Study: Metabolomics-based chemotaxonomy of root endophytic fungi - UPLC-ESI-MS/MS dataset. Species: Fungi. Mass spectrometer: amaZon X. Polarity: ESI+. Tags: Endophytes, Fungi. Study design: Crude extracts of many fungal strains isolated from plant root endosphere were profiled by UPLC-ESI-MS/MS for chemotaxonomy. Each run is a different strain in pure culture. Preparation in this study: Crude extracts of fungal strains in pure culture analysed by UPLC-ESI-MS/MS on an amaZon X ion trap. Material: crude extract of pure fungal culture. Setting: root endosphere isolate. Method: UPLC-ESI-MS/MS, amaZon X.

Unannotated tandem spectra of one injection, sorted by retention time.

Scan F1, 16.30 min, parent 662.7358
218.0511: 12
336.1370: 87
337.1647: 16
348.0692: 2
354.1277: 6
405.2466: 3
449.2134: 34
450.2386: 5
467.2964: 2
495.1884: 5
511.1738: 2
549.2552: 100
550.2473: 15
551.2768: 10
563.1755: 3
576.2531: 4
607.3755: 6
642.6637: 3

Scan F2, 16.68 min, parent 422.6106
134.1185: 29
148.0686: 11
195.1646: 3
296.2477: 10
322.2501: 9
323.3800: 5
336.2480: 100
337.2618: 37
338.2563: 6
350.2683: 14
351.2996: 4
352.2719: 3
406.2827: 4

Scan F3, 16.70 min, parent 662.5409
218.0795: 17
219.1303: 4
236.0686: 4
336.1644: 84
337.1341: 14
338.1218: 3
354.1321: 9
355.1281: 4
449.2145: 29
450.2070: 12
462.2169: 4
495.2834: 3
548.2939: 3
549.2578: 100
550.2395: 25
551.2628: 9
552.2531: 4
607.4318: 3

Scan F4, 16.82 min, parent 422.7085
134.1014: 13
148.1250: 16
162.1183: 3
296.2229: 5
322.2240: 8
323.2089: 3
336.2622: 100
337.2626: 31
338.2501: 5
350.2911: 11
351.2552: 8
377.0795: 2

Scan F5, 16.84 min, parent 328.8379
131.0993: 9
186.2297: 31
191.0978: 20
199.0064: 100
230.1521: 18
231.0822: 89
232.0360: 12
246.0533: 7
248.1498: 7
273.0924: 7
280.9929: 6
284.2888: 7
293.1156: 6
297.0308: 7
298.0846: 6
299.0761: 14
310.3274: 13
326.3491: 19

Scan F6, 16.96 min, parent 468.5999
283.1830: 19
296.3179: 22
300.1765: 20
308.2809: 47
324.2786: 39
354.2831: 24
355.0724: 19
366.3837: 37
367.3341: 19
380.3383: 100
381.3123: 23
410.2448: 25
411.3315: 19
422.3452: 22
426.3204: 52
438.4030: 32
450.4153: 29
451.3185: 28

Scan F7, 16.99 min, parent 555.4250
283.1781: 12
297.0866: 15
324.1939: 19
327.1738: 25
371.2302: 38
392.4430: 75
393.4120: 21
441.2273: 21
511.0846: 15
511.4103: 19
513.0472: 15
525.0238: 54
525.9905: 13
536.4106: 60
537.3040: 14
538.3746: 20
539.1390: 100
553.4860: 16

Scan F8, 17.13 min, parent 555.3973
270.2361: 3
327.1709: 5
330.1808: 3
371.1508: 7
392.3834: 100
393.4077: 26
394.4062: 4
427.1839: 5
452.1782: 3
511.2301: 12
525.0020: 8
526.0339: 4
536.3180: 6
537.3509: 8
538.4198: 4
538.9977: 12
545.4282: 4
553.2848: 3

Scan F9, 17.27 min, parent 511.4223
221.0970: 26
253.1815: 19
256.2159: 28
283.1972: 100
284.1163: 20
327.2164: 46
387.9619: 33
398.1691: 21
439.2195: 23
453.2576: 45
455.1944: 20
465.3629: 31
467.1782: 28
483.3044: 20
492.5605: 27
493.2427: 28
494.3293: 63
495.2640: 43

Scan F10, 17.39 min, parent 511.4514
256.1647: 28
256.9613: 29
283.1370: 100
327.1348: 81
373.2099: 24
376.0027: 29
377.1782: 23
388.0067: 25
423.1246: 26
453.2857: 35
465.2804: 26
466.3354: 24
467.2379: 38
468.2720: 24
492.1435: 24
493.3944: 56
494.2442: 36
495.3889: 36

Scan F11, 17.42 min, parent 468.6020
283.0881: 18
293.0958: 14
296.3616: 15
300.2379: 24
328.1823: 12
337.1374: 30
339.1442: 27
355.0544: 16
368.2933: 24
371.1945: 14
380.3350: 100
381.3366: 31
407.3649: 14
426.3405: 14
434.7334: 14
450.2667: 16
451.2238: 13
451.4634: 21

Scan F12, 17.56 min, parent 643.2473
329.0375: 51
331.1946: 35
355.0844: 29
415.2509: 43
426.4065: 30
467.2232: 31
493.0846: 32
501.4285: 34
545.3563: 30
598.4872: 32
599.2286: 69
600.4124: 43
616.4908: 30
623.5811: 58
624.4352: 74
625.3073: 35
626.3900: 100
641.1415: 73

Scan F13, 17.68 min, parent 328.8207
131.0760: 22
159.1095: 17
186.1986: 20
187.2073: 30
191.0906: 19
199.0621: 56
203.0290: 16
229.9618: 22
231.0436: 100
232.0655: 12
240.9459: 11
254.0844: 14
265.2144: 11
272.0187: 11
285.1392: 11
292.1324: 13
293.1151: 15
299.1596: 10

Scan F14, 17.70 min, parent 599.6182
471.2556: 27
511.2239: 39
511.9128: 22
540.1786: 22
555.2566: 33
556.1730: 71
557.3911: 23
570.0223: 28
575.4910: 27
578.2725: 29
578.5389: 22
579.5063: 52
580.5897: 36
581.4124: 100
582.3074: 24
586.3898: 26
588.7960: 29
589.1158: 21

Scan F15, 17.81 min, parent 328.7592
186.2156: 27
187.1520: 25
196.0845: 13
199.0403: 57
229.9085: 12
231.0532: 100
245.0532: 16
259.2419: 15
260.0554: 12
265.1832: 29
268.8167: 13
280.0567: 21
283.1873: 13
285.0655: 34
286.0747: 29
293.1254: 14
306.1656: 12
307.1077: 19

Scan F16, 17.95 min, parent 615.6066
282.1855: 7
311.2583: 7
337.2365: 14
351.2623: 10
441.3676: 8
491.3112: 7
503.2588: 15
504.3845: 11
505.3668: 8
517.3014: 7
523.4152: 27
531.3340: 7
541.4546: 16
545.3201: 7
570.2623: 12
597.4477: 100
598.3727: 24
599.2705: 7

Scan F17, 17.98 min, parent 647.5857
234.9860: 9
291.0898: 10
329.1347: 13
330.0528: 6
347.1812: 12
385.1976: 32
386.2233: 8
403.1603: 4
441.2620: 100
442.2761: 21
534.1824: 4
535.4203: 6
591.3426: 44
592.3334: 20
628.2311: 3
628.5482: 4
629.7968: 3
645.2392: 6

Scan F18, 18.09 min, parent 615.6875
259.1490: 9
297.1709: 10
337.2697: 10
339.2544: 8
397.3136: 9
411.3332: 8
491.3206: 8
503.2875: 11
505.2751: 18
517.3460: 9
523.4248: 29
524.4771: 12
531.4890: 8
541.4003: 13
561.5936: 10
597.4324: 100
598.4293: 31
599.4596: 12

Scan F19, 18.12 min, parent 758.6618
378.1343: 12
478.4558: 23
494.1141: 12
577.6532: 14
578.3394: 15
617.5565: 14
664.3665: 100
665.2754: 41
666.4721: 22
684.3699: 13
710.3270: 46
711.3862: 13
712.1794: 15
714.4811: 13
738.3583: 44
738.5941: 57
739.5479: 53
740.4998: 14

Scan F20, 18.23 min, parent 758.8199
324.1539: 39
359.1555: 42
501.3663: 100
668.2236: 56
678.3656: 40
698.7407: 56
711.5320: 77
713.9942: 56
718.6782: 41
725.4689: 56
738.3949: 64
738.6032: 40
739.5288: 49
739.9146: 40
740.4811: 49
740.7661: 50
741.5889: 59
756.5295: 49

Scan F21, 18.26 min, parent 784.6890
511.1703: 55
545.4283: 59
603.3824: 81
607.2094: 71
610.3971: 56
636.8656: 69
637.2795: 90
684.9322: 83
698.5242: 100
702.3363: 63
708.2410: 62
723.9520: 65
726.5378: 57
744.4905: 65
764.4012: 92
766.5229: 87
767.2484: 64
768.4733: 81

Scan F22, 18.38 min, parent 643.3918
512.7092: 41
515.4283: 39
542.5160: 100
552.8793: 81
555.2856: 54
560.0740: 64
580.6792: 51
589.7092: 50
595.4711: 61
598.1832: 94
599.1122: 60
600.1659: 63
603.6185: 41
609.6796: 55
620.2720: 38
620.6844: 52
626.2764: 73
639.2750: 43

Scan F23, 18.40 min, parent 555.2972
393.3344: 32
455.1812: 81
468.6794: 28
491.8115: 29
492.1196: 29
494.2021: 30
495.2148: 25
496.4716: 23
497.1322: 24
498.4168: 36
512.9923: 27
525.0030: 73
525.9824: 74
532.5190: 28
536.3624: 29
538.2545: 43
538.9860: 100
539.4045: 25

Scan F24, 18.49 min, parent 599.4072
255.9050: 45
436.2030: 46
500.8040: 58
507.6072: 44
512.1523: 69
519.3984: 56
525.6044: 53
528.3680: 43
542.0858: 43
553.6796: 43
554.4596: 53
555.2659: 100
557.9396: 55
574.4905: 80
576.6486: 81
577.6255: 51
580.1471: 59
597.7405: 67

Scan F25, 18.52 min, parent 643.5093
236.0538: 47
422.2413: 64
508.9281: 53
542.4214: 87
542.7920: 74
544.5013: 66
550.1473: 57
555.3064: 55
556.1469: 45
562.3148: 76
566.0864: 46
569.1829: 46
585.2242: 56
598.1862: 49
599.3068: 79
600.2041: 45
615.3751: 100
622.5533: 45

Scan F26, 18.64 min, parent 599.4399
209.9285: 40
372.8344: 47
415.2980: 86
448.0422: 70
471.1785: 41
493.1695: 56
511.1376: 76
518.9283: 40
524.8030: 50
538.6110: 38
554.5588: 34
554.9612: 45
555.1988: 100
556.0332: 45
572.1404: 40
580.0856: 39
581.3362: 35
582.7988: 59

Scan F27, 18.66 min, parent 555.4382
362.8315: 41
435.2098: 27
455.0864: 26
472.9294: 27
477.0760: 46
494.2270: 33
495.7841: 35
501.3693: 35
511.1894: 64
524.1160: 30
524.9805: 100
526.7407: 27
534.9291: 78
538.9348: 87
539.1170: 49
550.6371: 29
552.3702: 32
553.7910: 67

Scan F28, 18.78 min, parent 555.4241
362.7461: 53
455.1738: 51
458.0657: 47
491.2417: 35
492.9865: 54
494.0670: 34
495.1898: 57
496.8598: 35
506.0219: 47
509.7596: 35
511.1649: 46
524.9298: 88
535.5226: 33
536.8218: 51
538.9886: 54
539.1794: 46
552.7107: 40
553.6611: 100

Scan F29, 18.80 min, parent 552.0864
342.0418: 4
359.8774: 4
361.8828: 36
362.7903: 5
375.9000: 4
490.6604: 6
491.8880: 5
492.8177: 9
493.6686: 4
496.6071: 5
496.9348: 4
497.2206: 6
506.8695: 4
513.7296: 5
522.6456: 5
523.2333: 8
533.2238: 100
534.2190: 23

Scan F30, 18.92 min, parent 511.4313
435.2969: 35
437.1017: 34
452.0171: 38
453.2584: 37
463.8824: 62
465.8537: 51
469.8017: 46
483.0378: 43
485.8121: 39
489.3115: 44
490.4171: 32
491.8590: 33
492.8368: 66
493.7343: 33
494.0505: 44
494.3562: 33
499.7431: 100
506.5225: 41

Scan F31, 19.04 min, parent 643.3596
215.1144: 13
260.9902: 12
446.8533: 78
448.9577: 11
524.0049: 53
526.5643: 14
550.9593: 98
570.3948: 15
570.5865: 52
587.1155: 77
597.4591: 25
599.2366: 55
600.5092: 31
633.9980: 41
635.9906: 67
639.6470: 77
640.2724: 35
640.8304: 100

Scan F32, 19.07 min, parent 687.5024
295.1453: 14
341.0533: 18
449.5232: 30
520.9626: 37
563.8656: 59
567.9285: 16
588.2716: 25
596.4596: 16
613.0538: 13
640.4907: 21
641.3064: 59
643.2094: 28
656.5532: 100
662.8037: 24
664.5195: 20
667.6823: 45
669.9300: 52
677.8657: 36

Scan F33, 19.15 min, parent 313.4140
107.0802: 21
109.1264: 92
110.9909: 22
125.1104: 100
135.1538: 41
173.1328: 41
177.1154: 43
182.0849: 20
217.0847: 38
235.1314: 25
239.1216: 48
257.2067: 63
267.1254: 46
268.0219: 23
277.0219: 34
278.8341: 31
295.2407: 26
296.3145: 40

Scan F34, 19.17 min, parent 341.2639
109.1045: 28
111.1113: 33
135.1159: 22
137.0917: 27
151.1451: 33
191.0843: 25
209.2252: 50
247.1294: 52
265.2347: 33
266.3270: 59
283.1780: 26
285.2173: 100
295.1168: 23
313.1466: 22
322.3037: 29
323.0846: 24
324.3031: 20
334.7184: 32

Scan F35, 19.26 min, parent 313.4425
109.1302: 22
110.1030: 19
123.0921: 8
124.1027: 66
139.0530: 11
143.1469: 25
165.1237: 84
166.1156: 22
172.0843: 12
221.0620: 29
221.2038: 13
225.8689: 22
237.0846: 12
240.2715: 52
243.0842: 11
257.1685: 100
273.1158: 11
275.3029: 15

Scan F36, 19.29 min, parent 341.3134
109.1362: 41
117.0842: 57
137.0789: 33
151.0952: 45
152.0036: 62
235.9282: 61
242.7717: 20
247.1496: 20
258.9908: 15
265.2545: 21
271.0844: 18
282.9818: 26
285.3214: 100
286.1775: 14
295.2094: 34
295.7434: 31
313.0845: 60
319.3035: 20
